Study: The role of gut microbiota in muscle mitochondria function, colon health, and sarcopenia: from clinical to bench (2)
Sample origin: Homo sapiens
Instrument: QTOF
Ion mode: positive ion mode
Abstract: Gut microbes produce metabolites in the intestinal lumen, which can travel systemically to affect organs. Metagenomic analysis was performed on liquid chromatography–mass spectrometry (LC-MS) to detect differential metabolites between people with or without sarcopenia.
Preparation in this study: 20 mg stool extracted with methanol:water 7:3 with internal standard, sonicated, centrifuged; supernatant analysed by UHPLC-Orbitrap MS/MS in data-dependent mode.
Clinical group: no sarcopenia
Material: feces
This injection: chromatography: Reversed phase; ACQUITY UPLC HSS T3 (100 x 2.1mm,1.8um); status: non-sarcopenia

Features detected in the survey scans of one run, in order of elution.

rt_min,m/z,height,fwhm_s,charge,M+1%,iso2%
11.57,529.888,3.0e2,9,-,-,-
11.61,455.315,6.4e2,2,-,-,-
11.61,415.321,3.8e2,5,-,-,-
11.61,185.115,4.6e2,6,-,-,-
11.63,341.305,6.7e2,4,-,-,-
11.64,447.306,8.8e2,3,-,-,-
11.66,431.352,3.5e2,2,-,-,-
11.68,568.427,1.3e3,6,-,-,-
11.68,379.283,4.1e2,2,-,-,-
11.69,663.453,3.5e2,24,-,-,-
11.69,584.422,3.3e2,6,-,-,-
11.70,613.443,3.8e2,3,-,-,-
11.71,569.429,4.9e2,7,-,-,-
11.71,615.459,3.7e2,4,-,-,-
11.72,455.313,3.9e2,3,-,-,-
11.73,501.356,4.8e2,4,-,-,-
11.74,158.964,3.7e2,15,-,-,-
11.75,469.328,9.0e2,5,-,-,-
11.75,852.247,2.4e2,2,-,-,-
11.75,540.446,2.4e2,5,-,-,-
11.76,440.336,7.7e2,3,-,-,-
11.76,429.335,5.5e2,2,-,-,-
11.76,850.248,4.0e2,21,-,-,-
11.76,441.337,3.9e2,5,-,-,-
11.76,496.420,3.0e2,4,-,-,-
11.77,413.339,5.4e2,5,-,-,-
11.77,165.091,4.1e2,10,-,-,-
11.79,499.338,2.7e2,3,-,-,-
11.81,443.345,5.8e2,15,-,-,-
11.81,405.297,5.7e2,8,-,-,-
11.82,593.275,6.5e2,4,-,-,-
11.82,483.343,3.9e2,4,-,-,-
11.82,94.041,3.3e2,7,-,-,-
11.82,851.248,3.2e2,12,-,-,-
11.85,453.333,6.8e2,18,-,-,-
11.85,614.483,3.1e2,10,-,-,-
11.86,431.351,4.6e2,14,-,-,-
11.86,438.378,2.7e2,5,-,-,-
11.91,496.420,2.7e2,6,-,-,-
11.93,284.294,5.7e2,3,-,-,-
11.94,538.163,5.0e2,20,-,-,-
11.95,588.292,3.0e2,4,-,-,-
11.96,537.165,7.7e2,18,-,-,-
11.96,443.346,5.1e2,4,-,-,-
11.96,87.045,2.7e2,5,-,-,-
11.96,438.379,2.5e2,5,-,-,-
12.01,94.041,3.0e2,4,-,-,-
12.02,615.459,4.8e2,15,-,-,-
12.04,130.160,6.0e2,8,-,-,-
12.04,600.416,4.4e2,13,-,-,-
12.06,529.889,1.1e3,4,1,39,-
12.06,570.917,6.2e2,4,-,-,-
12.06,158.964,3.8e2,17,-,-,-
12.06,443.336,3.8e2,4,-,-,-
12.06,457.348,2.6e2,3,-,-,-
12.06,487.359,3.6e2,6,-,-,-
12.06,485.360,3.5e2,4,-,-,-
12.07,80.948,1.0e3,3,-,-,-
12.07,162.907,5.7e2,2,-,-,-
12.07,541.119,5.0e2,2,-,-,-
12.07,229.141,4.4e2,4,-,-,-
12.07,453.334,3.3e2,2,-,-,-
12.12,278.955,1.1e3,2,-,-,-
12.12,360.958,9.6e2,2,-,-,-
12.13,436.944,4.5e2,2,-,-,-
12.14,82.998,1.0e3,2,-,-,-
12.14,480.978,8.1e2,2,-,-,-
12.14,578.958,6.0e2,8,-,-,-
12.14,141.040,5.5e2,2,-,-,-
12.15,282.013,9.0e2,3,-,-,-
12.15,457.283,8.8e2,5,-,-,-
12.15,102.968,4.9e2,12,-,-,-
12.15,512.930,3.9e2,3,-,-,-
12.15,556.964,7.8e2,2,-,-,-
12.15,354.941,7.4e2,6,-,-,-
12.15,555.251,3.1e2,3,-,-,-
12.15,514.928,3.0e2,5,-,-,-
12.15,812.932,2.5e2,2,-,-,-
12.16,276.933,1.1e3,5,-,-,-
12.16,730.930,9.5e2,3,-,-,-
12.16,315.963,7.3e2,5,-,-,-
12.16,418.947,7.1e2,3,-,-,-
12.16,187.064,6.7e2,6,-,-,-
12.16,175.028,6.3e2,9,-,-,-
12.16,100.957,4.3e2,7,-,-,-
12.16,576.933,3.8e2,2,-,-,-
12.17,432.926,1.2e3,4,-,-,-
12.17,260.957,1.2e3,5,-,-,-
12.17,158.997,1.1e3,9,-,-,-
12.17,315.006,1.1e3,5,-,-,-
12.17,654.945,9.8e2,4,-,-,-
12.17,590.914,7.4e2,3,-,-,-
12.17,434.921,6.1e2,4,-,-,-
12.17,200.023,3.1e2,8,-,-,-
12.18,199.001,7.5e2,7,-,-,-
12.19,271.940,2.7e2,3,-,-,-
12.20,374.938,5.6e2,12,-,-,-
12.21,356.940,7.0e2,9,-,-,-
12.21,358.937,2.5e2,4,-,-,-
12.22,436.944,3.4e2,7,-,-,-
12.23,278.955,4.3e2,10,-,-,-
12.25,381.297,6.2e2,16,-,-,-
12.26,216.950,3.0e2,8,-,-,-
12.29,456.942,4.5e2,7,-,-,-
12.30,344.984,6.5e2,9,-,-,-
12.33,104.993,1.2e3,10,-,-,-
12.35,130.160,3.4e2,5,-,-,-
12.40,205.143,3.4e2,7,-,-,-
12.40,80.948,4.8e2,3,-,-,-
12.40,74.932,4.3e2,5,-,-,-
12.40,115.958,4.1e2,2,-,-,-
12.41,87.045,8.1e2,11,-,-,-
12.42,89.060,4.2e2,15,-,-,-
12.44,107.070,5.7e2,16,-,-,-
12.50,102.969,3.2e2,3,-,-,-
12.53,99.980,3.4e2,12,-,-,-
12.54,100.076,3.5e2,14,-,-,-
12.57,107.967,4.3e2,18,-,-,-
12.63,159.991,5.8e2,16,-,-,-
12.63,82.998,3.1e2,10,-,-,-
12.64,115.958,2.6e2,2,-,-,-
12.72,53.019,4.0e2,6,-,-,-
12.78,69.516,3.0e2,5,-,-,-
12.83,218.974,4.1e2,23,-,-,-
12.84,142.939,5.1e2,22,-,-,-
12.86,136.922,1.0e3,27,-,-,-
12.89,116.438,5.2e2,22,-,-,-
12.89,194.963,4.0e2,26,-,-,-
12.90,87.939,6.9e2,25,-,-,-
12.94,61.527,2.6e2,4,-,-,-
12.95,81.938,3.9e2,11,-,-,-
12.95,94.041,3.4e2,10,-,-,-
12.97,130.966,3.7e2,22,-,-,-
13.09,94.041,3.6e2,6,-,-,-
13.11,215.990,2.9e2,6,-,-,-
13.12,144.982,6.2e2,35,-,-,-
13.16,218.924,4.4e2,28,-,-,-
13.22,55.935,3.0e2,5,-,-,-
13.24,234.890,3.4e2,27,-,-,-
13.24,148.976,2.8e2,5,-,-,-
13.28,94.041,3.0e2,6,-,-,-
13.34,108.962,5.8e2,65,-,-,-
13.35,218.924,4.1e2,29,-,-,-
13.36,130.966,3.5e2,12,-,-,-
13.36,148.977,2.4e2,4,-,-,-
13.41,98.963,1.2e3,16,-,-,-
13.44,146.978,3.8e2,37,-,-,-
13.44,61.527,3.5e2,16,-,-,-
13.47,113.951,3.3e2,3,-,-,-
13.47,94.041,3.1e2,11,-,-,-
13.48,158.019,2.8e2,4,-,-,-
13.50,81.937,3.1e2,11,-,-,-
13.52,85.944,2.9e2,7,-,-,-
13.55,113.951,2.9e2,4,-,-,-
13.56,74.932,3.7e2,13,-,-,-
13.56,130.966,3.3e2,6,-,-,-
13.57,234.890,2.9e2,9,-,-,-
13.57,148.977,2.8e2,9,-,-,-
13.58,55.935,4.4e2,19,-,-,-
13.58,262.981,3.3e2,3,-,-,-
13.63,130.966,2.9e2,3,-,-,-
13.64,56.966,3.2e2,15,-,-,-
13.67,116.927,3.0e2,6,-,-,-
13.67,126.999,3.0e2,7,-,-,-
13.68,131.974,3.5e2,22,-,-,-
13.71,85.944,2.5e2,5,-,-,-
13.73,101.009,3.9e2,23,-,-,-
13.73,118.910,2.4e2,4,-,-,-
13.77,98.962,1.2e3,4,-,-,-
13.77,91.015,3.1e2,6,-,-,-
13.78,99.925,3.1e2,4,-,-,-
13.78,371.942,3.0e2,10,-,-,-
13.81,233.004,3.0e2,9,-,-,-
13.82,74.932,3.2e2,7,-,-,-
13.87,61.527,3.8e2,25,-,-,-
13.89,131.974,3.0e2,6,-,-,-
13.89,100.076,2.8e2,4,-,-,-
13.91,94.041,3.6e2,3,-,-,-
13.92,55.935,2.9e2,3,-,-,-
13.95,234.889,2.9e2,3,-,-,-
13.95,81.070,2.8e2,4,-,-,-
